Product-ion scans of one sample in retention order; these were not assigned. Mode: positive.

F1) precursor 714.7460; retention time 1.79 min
Product m/z;Abund
101.0522;6
104.0158;5
122.9249;98
190.9124;41
206.8856;29
219.1128;5
242.9254;8
258.8993;81
274.8733;100
290.8480;8
342.8614;10
410.8505;10

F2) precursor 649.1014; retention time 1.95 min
Product m/z;Abund
97.0289;4
149.8984;3
153.0184;69
259.0246;6
273.0390;15
276.0266;24
277.0353;17
291.0504;55
303.0136;100
335.0387;31
487.0860;11

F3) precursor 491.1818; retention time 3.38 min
Product m/z;Abund
93.0096;3
130.1573;3
219.0187;5
265.1118;15
267.0897;6
271.2012;4
271.2296;4
283.1209;7
307.1218;90
325.1323;33
329.1021;13
334.1335;6
334.1702;11
334.2390;3
421.8589;5
427.1658;10
445.1745;95
491.1813;100

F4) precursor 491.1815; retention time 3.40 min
Product m/z;Abund
265.1115;17
267.0911;4
283.1205;9
307.1219;100
325.1326;33
329.1003;4
427.1651;14
445.1748;95
463.1841;3
491.1801;88

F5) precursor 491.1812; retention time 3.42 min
Product m/z;Abund
158.9967;4
247.1002;4
265.1111;15
283.1219;7
307.1219;97
325.1322;35
329.1017;3
427.1651;14
445.1747;100
491.1803;97

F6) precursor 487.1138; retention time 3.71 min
Product m/z;Abund
309.0647;17
327.0755;40
411.0958;4
441.1072;100
459.1162;6

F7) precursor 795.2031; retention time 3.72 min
Product m/z;Abund
309.0646;13
327.0757;26
441.1071;100
459.1154;4

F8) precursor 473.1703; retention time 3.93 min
Product m/z;Abund
95.0497;29
99.0446;4
153.0912;7
158.9966;8
205.0023;6
219.0184;6
237.0270;4
283.1213;6
289.1112;4
301.1327;4
307.1224;23
325.1322;21
343.1432;5
367.1417;5
409.1527;6
427.1639;100
445.1749;7
473.1759;26

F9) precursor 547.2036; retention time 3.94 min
Product m/z;Abund
223.0943;57
385.1469;100
547.1994;55

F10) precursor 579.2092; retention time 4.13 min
Product m/z;Abund
82.0322;7
130.9245;7
167.0706;63
173.0591;9
181.0497;8
233.0807;16
235.0953;10
334.0776;9
334.1124;14
387.1433;43
417.1535;26
430.8296;9
533.6678;7
550.3310;10
579.2051;100

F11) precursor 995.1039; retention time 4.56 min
Product m/z;Abund
340.9969;6
359.0076;12
377.0183;78
395.0287;22
401.0180;5
419.0288;11
429.0128;3
437.0226;4
455.0281;5
457.0092;4
475.0212;6
643.0401;78
661.0504;100
684.0647;6

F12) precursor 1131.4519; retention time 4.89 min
Product m/z;Abund
166.0866;4
309.1238;7
327.1339;25
359.1606;4
369.1458;15
371.1605;9
404.1960;4
416.1984;5
432.1919;11
448.1857;18
460.1869;34
480.2130;34
492.2137;100
538.3879;3
613.2652;36
627.2904;3
645.2923;30
1081.8928;3

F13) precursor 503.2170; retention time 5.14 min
Product m/z;Abund
158.9963;4
295.1583;30
313.1689;4
337.1687;100
457.2112;63

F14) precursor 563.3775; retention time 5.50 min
Product m/z;Abund
78.9871;5
84.0813;16
157.8727;5
177.0883;94
193.1191;13
207.0992;100
212.8478;6
223.1307;56
253.1411;67
279.0396;8
283.1520;26
329.1944;11
334.1938;11
334.2300;14
383.3265;8
401.3378;15
455.1073;8
557.7720;7

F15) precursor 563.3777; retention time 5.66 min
Product m/z;Abund
177.0886;100
193.1203;12
207.0990;99
223.1304;61
234.9899;6
253.1411;80
283.1237;6
283.1521;23
329.1935;15
334.2119;20
334.2686;6
335.2011;25
353.2100;12
365.2115;20
383.2228;26
383.3287;12
401.2340;12
545.2773;10

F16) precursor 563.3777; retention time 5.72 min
Product m/z;Abund
66.0321;6
73.9274;5
177.0884;94
193.1207;16
207.0992;100
223.1306;47
253.1407;75
283.1515;24
329.1924;13
334.1876;18
334.2288;16
421.3365;6

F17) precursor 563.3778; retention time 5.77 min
Product m/z;Abund
166.9352;6
177.0884;100
193.1201;13
207.0988;92
214.9418;6
223.1310;49
253.1409;78
283.1512;23
329.1931;14
334.2091;20
334.2625;6
336.8019;6
353.2129;6
383.3264;9

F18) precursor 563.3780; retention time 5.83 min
Product m/z;Abund
56.0167;5
56.0702;4
63.0503;5
75.0658;5
83.0806;5
111.0806;5
136.0189;7
138.0110;6
177.0883;91
193.1190;14
207.0988;100
223.1304;57
253.1410;59
283.1518;21
291.7260;6
299.1818;7
329.1943;12

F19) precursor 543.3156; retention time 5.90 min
Product m/z;Abund
65.0114;4
159.0610;4
182.8185;4
271.2338;6
334.1756;6
334.2125;15
334.2804;4
381.2615;17
441.4942;5
543.3151;100

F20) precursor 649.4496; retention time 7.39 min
Product m/z;Abund
59.0500;3
131.1069;5
177.0885;86
193.1200;36
207.0991;49
223.1304;100
253.1407;57
269.1729;8
299.1849;8
369.2245;6

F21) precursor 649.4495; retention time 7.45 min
Product m/z;Abund
59.0500;3
131.1069;5
177.0885;91
193.1199;36
207.0991;50
223.1304;100
253.1409;65
269.1722;10
283.1513;4
299.1830;9
369.2248;5

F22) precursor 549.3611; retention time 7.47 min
Product m/z;Abund
59.0500;4
131.1068;5
135.0806;9
163.0728;31
177.0885;91
179.1041;10
193.1204;7
207.0991;100
209.1154;10
223.1304;44
239.1252;23
251.1257;3
253.1408;84
255.1557;3
269.1362;14
283.1517;12
315.1768;11
369.2250;5

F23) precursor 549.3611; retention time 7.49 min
Product m/z;Abund
59.0500;3
131.1067;4
163.0728;36
177.0885;100
179.1046;7
193.1200;9
207.0991;97
209.1147;10
223.1303;48
239.1252;23
251.1254;4
253.1408;81
269.1357;15
283.1517;12
315.1779;12
369.2242;5

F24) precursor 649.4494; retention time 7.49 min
Product m/z;Abund
59.0500;4
131.1069;4
177.0885;94
193.1199;34
207.0991;49
223.1304;100
253.1409;61
269.1725;8
283.1515;4
299.1828;9
369.2247;5

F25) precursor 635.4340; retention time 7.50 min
Product m/z;Abund
59.0499;4
131.1073;6
163.0728;22
177.0885;100
179.1042;29
193.1199;34
207.0992;41
209.1149;9
223.1304;82
239.1254;17
251.1252;4
253.1408;35
255.1566;5
285.1659;4
325.1992;4
369.2252;3

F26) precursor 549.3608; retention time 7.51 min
Product m/z;Abund
131.1069;4
163.0729;34
177.0885;100
179.1042;9
193.1200;10
207.0992;99
209.1147;9
223.1304;50
239.1254;22
251.1249;4
253.1409;74
255.1571;4
269.1361;16
283.1515;12
315.1775;12
325.1993;3
369.2253;7

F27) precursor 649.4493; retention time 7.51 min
Product m/z;Abund
59.0500;4
131.1068;6
177.0884;95
193.1198;37
207.0991;53
223.1303;100
253.1408;58
269.1721;8
283.1512;4
299.1827;8
369.2249;5

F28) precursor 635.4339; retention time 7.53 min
Product m/z;Abund
59.0499;5
131.1072;6
163.0728;24
177.0885;100
179.1041;29
193.1199;30
207.0991;49
209.1147;11
223.1303;85
239.1250;16
251.1248;5
253.1408;33
255.1561;4
269.1723;3
285.1668;4
325.1987;4
355.2088;3
369.2234;5

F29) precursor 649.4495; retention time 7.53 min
Product m/z;Abund
59.0500;4
131.1069;4
177.0885;99
193.1199;38
207.0991;55
223.1304;100
251.1250;3
253.1409;61
269.1726;8
283.1512;4
299.1832;9
369.2248;4

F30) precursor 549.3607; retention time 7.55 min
Product m/z;Abund
131.1069;4
163.0728;32
177.0885;100
179.1039;12
193.1200;10
207.0990;88
209.1145;10
223.1302;45
239.1251;26
251.1251;3
253.1409;67
255.1565;3
269.1358;21
283.1518;11
315.1783;11
325.1972;3
369.2247;6

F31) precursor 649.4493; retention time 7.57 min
Product m/z;Abund
59.0500;4
131.1071;4
177.0885;100
193.1199;38
207.0991;56
223.1304;96
253.1408;52
269.1721;7
299.1833;6
369.2257;6

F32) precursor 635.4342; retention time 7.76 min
Product m/z;Abund
59.0500;5
131.1069;6
163.0728;24
177.0885;100
179.1042;28
193.1199;30
207.0992;41
209.1149;11
223.1304;71
239.1252;12
251.1252;4
253.1410;42
255.1567;6
269.1724;3
285.1676;3
325.1981;5
369.2261;4

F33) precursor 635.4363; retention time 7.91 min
Product m/z;Abund
59.0499;4
131.1070;7
147.0444;4
163.0730;20
177.0556;11
177.0885;100
179.1041;26
193.1198;29
207.0992;37
209.1147;8
223.1304;67
239.1250;17
251.1264;3
253.1408;34
255.1566;5
285.1672;4
325.1990;5
369.2247;4

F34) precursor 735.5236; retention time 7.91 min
Product m/z;Abund
59.0500;5
131.1069;7
177.0885;79
193.1199;68
207.0992;23
223.1304;100
239.1621;8
253.1410;33
269.1723;22

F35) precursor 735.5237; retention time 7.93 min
Product m/z;Abund
59.0500;5
131.1070;6
177.0886;76
193.1199;68
207.0992;22
209.1514;3
223.1304;100
239.1617;6
253.1409;32
269.1723;19

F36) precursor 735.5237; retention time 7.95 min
Product m/z;Abund
59.0500;4
131.1070;5
177.0885;77
193.1199;70
207.0992;22
223.1304;100
239.1616;7
253.1409;29
267.1565;3
269.1722;18

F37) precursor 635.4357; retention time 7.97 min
Product m/z;Abund
59.0500;4
131.1071;5
147.0439;4
163.0728;26
177.0554;14
177.0885;100
179.1042;31
193.1199;31
207.0991;41
209.1149;9
223.1304;86
239.1252;15
251.1254;4
253.1409;48
255.1572;6
285.1676;4
325.1973;4
369.2248;5

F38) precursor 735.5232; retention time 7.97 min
Product m/z;Abund
59.0500;4
131.1069;6
177.0885;78
193.1199;69
207.0991;21
223.1304;100
239.1615;6
253.1408;26
269.1723;15

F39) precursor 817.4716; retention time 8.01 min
Product m/z;Abund
173.0964;17
177.0885;80
184.0736;9
191.1068;80
205.1228;9
207.0992;100
223.1309;11
235.1331;24
253.1410;58
283.1518;44
329.1934;21
397.2011;20
559.2667;26
561.2818;12
591.2936;25
605.3099;9
635.3187;16
637.5941;9

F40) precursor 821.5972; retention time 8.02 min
Product m/z;Abund
59.0500;4
131.1071;5
177.0886;60
193.1199;100
207.0992;5
209.1512;12
223.1305;62
239.1617;18
267.1568;4
309.2030;5

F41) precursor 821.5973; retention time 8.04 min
Product m/z;Abund
59.0500;5
131.1069;6
177.0886;61
193.1199;100
207.0992;6
209.1511;11
223.1304;60
239.1616;18
267.1567;4
309.2031;5

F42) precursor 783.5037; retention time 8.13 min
Product m/z;Abund
91.0394;2
184.0736;71
185.0772;10
505.2776;28
519.2935;28
783.5014;100

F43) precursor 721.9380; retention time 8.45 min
Product m/z;Abund
133.0861;20
177.1124;9
247.2054;5
291.2318;12
313.2736;6
317.1789;18
318.1823;4
335.1905;5
335.2567;6
338.1672;10
338.6693;6
349.1592;53
349.6606;28
350.1607;4
477.2795;100
477.7810;86
478.2823;18
705.4796;8

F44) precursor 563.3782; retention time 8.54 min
Product m/z;Abund
177.0885;82
193.1206;5
207.0992;100
223.1306;43
253.1409;69
283.1516;17
311.1197;5
329.1928;14
334.2981;11
334.3379;8
392.8447;4

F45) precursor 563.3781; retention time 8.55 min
Product m/z;Abund
82.9136;5
131.1071;5
177.0884;100
193.1208;10
207.0990;85
223.1305;47
253.1408;81
283.1524;25
329.1943;23
334.2963;11
334.3349;9
369.2244;6

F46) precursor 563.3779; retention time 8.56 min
Product m/z;Abund
59.9039;5
82.9132;6
157.9855;6
171.9635;5
177.0884;100
193.1201;12
207.0993;99
223.1302;50
253.1413;77
283.1501;27
291.9427;6
299.1836;7
329.1930;22
334.2854;10
334.3261;23
550.2511;6
558.8704;7

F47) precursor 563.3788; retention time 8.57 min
Product m/z;Abund
82.9174;8
87.9002;5
146.1832;6
173.9595;6
177.0883;80
193.1201;14
207.0995;100
223.1300;51
228.0659;6
253.1407;85
283.1508;26
329.1933;22
334.3040;15
334.3448;19
405.0630;7
506.9429;8

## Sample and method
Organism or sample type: Oenothera biennis
Instrument: Orbitrap Fusion
Setting: botanical garden, adult live plants
Material: leaf
Title: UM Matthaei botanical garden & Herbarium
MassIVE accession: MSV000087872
